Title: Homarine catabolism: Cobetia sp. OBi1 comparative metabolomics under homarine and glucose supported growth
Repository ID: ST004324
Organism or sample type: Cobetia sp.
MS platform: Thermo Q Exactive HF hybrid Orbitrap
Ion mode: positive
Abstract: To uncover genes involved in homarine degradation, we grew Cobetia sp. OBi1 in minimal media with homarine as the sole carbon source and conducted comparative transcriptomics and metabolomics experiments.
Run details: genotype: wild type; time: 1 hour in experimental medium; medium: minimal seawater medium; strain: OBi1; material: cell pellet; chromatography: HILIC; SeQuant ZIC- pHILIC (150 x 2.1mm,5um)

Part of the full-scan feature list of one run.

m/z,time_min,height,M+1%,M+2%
581.131,10.88,1.4e5,-,-
293.146,10.88,1.2e5,-,-
437.139,10.89,1.3e5,-,-
169.059,10.94,1.2e6,6,-
129.066,10.96,1.4e6,-,-
173.093,10.96,2.2e5,-,-
225.054,10.96,1.6e5,-,-
163.133,10.97,1.2e5,-,-
83.061,11.00,8.6e6,-,-
95.061,11.00,6.3e5,-,-
60.058,11.00,2.0e5,-,-
197.033,11.00,1.8e5,-,-
159.076,11.02,3.6e8,7,-
217.130,11.02,1.3e6,11,-
181.059,11.02,1.2e6,9,-
158.557,11.02,4.6e5,27,-
159.599,11.02,4.2e5,-,-
317.146,11.02,2.4e5,-,-
287.135,11.02,1.2e5,-,-
60.045,11.04,6.6e5,-,-
96.045,11.04,2.5e5,-,-
117.066,11.04,1.5e5,-,-
113.071,11.05,3.9e6,6,-
160.074,11.05,2.8e6,5,-
159.224,11.05,1.5e5,-,-
161.080,11.07,2.1e6,10,-
348.071,11.07,9.0e5,14,-
237.054,11.07,2.2e5,-,-
61.040,11.07,1.7e5,-,-
426.048,11.07,1.4e5,-,-
203.053,11.07,1.3e5,-,-
129.066,11.08,2.9e6,6,-
353.056,11.08,8.3e5,14,-
141.066,11.08,1.7e5,-,-
60.065,11.11,6.1e5,-,-
64.017,11.13,6.2e5,-,-
84.064,11.13,4.2e5,-,-
105.043,11.14,2.3e5,-,-
235.913,11.14,1.2e5,-,-
664.117,11.17,1.0e6,26,7
62.061,11.19,7.3e5,-,-
686.099,11.19,1.2e5,40,-
106.050,11.20,7.6e5,4,-
233.915,11.20,1.4e5,-,-
144.982,11.22,2.4e6,-,-
146.981,11.22,1.0e6,-,-
111.069,11.22,4.7e5,-,-
88.076,11.27,9.8e5,-,-
212.053,11.27,6.7e5,7,-
111.069,11.27,4.7e5,-,-
190.071,11.30,8.8e5,7,-
235.129,11.32,1.3e5,-,-
238.045,11.33,6.4e5,6,-
146.093,11.33,1.6e5,-,-
233.113,11.33,1.3e5,-,-
216.064,11.36,3.2e6,5,1
198.053,11.36,1.2e5,-,-
172.061,11.41,1.8e5,-,-
194.085,11.41,1.2e5,-,-
212.095,11.42,1.5e6,8,-
90.056,11.42,4.2e5,-,-
138.055,11.45,3.9e6,-,-
143.082,11.45,2.7e6,-,-
150.065,11.45,1.3e6,6,-
60.058,11.45,1.7e5,-,-
80.050,11.47,2.8e5,-,-
76.040,11.47,1.7e5,-,-
82.066,11.47,1.5e5,-,-
130.050,11.48,3.3e7,5,1
84.045,11.48,2.2e7,5,-
102.055,11.48,7.5e6,5,-
149.058,11.48,6.0e5,-,-
131.034,11.48,3.4e5,-,-
148.060,11.50,1.6e8,6,-
171.077,11.50,3.7e6,8,-
219.098,11.50,5.6e5,10,-
118.066,11.50,5.1e5,-,-
85.029,11.50,3.6e5,-,-
226.038,11.50,3.4e5,-,-
175.108,11.50,3.3e5,-,-
125.071,11.50,2.0e5,-,-
131.048,11.50,1.3e5,-,-
158.082,11.50,1.2e5,-,-
295.114,11.51,4.3e5,14,-
147.594,11.51,1.8e5,-,-
148.530,11.51,1.7e5,-,-
164.127,11.51,1.6e5,-,-
69.034,11.51,1.6e5,-,-
75.100,11.51,1.3e5,-,-
107.061,11.51,1.3e5,-,-
130.159,11.51,1.2e5,-,-
104.071,11.53,8.7e6,4,1
87.045,11.53,1.1e6,7,-
502.218,11.53,7.1e5,9,-
147.100,11.53,5.1e5,-,-
86.061,11.55,1.4e6,-,-
298.053,11.55,2.7e5,12,-
128.071,11.55,1.3e5,-,-
372.191,11.56,5.3e5,-,-
100.076,11.56,2.3e5,6,-
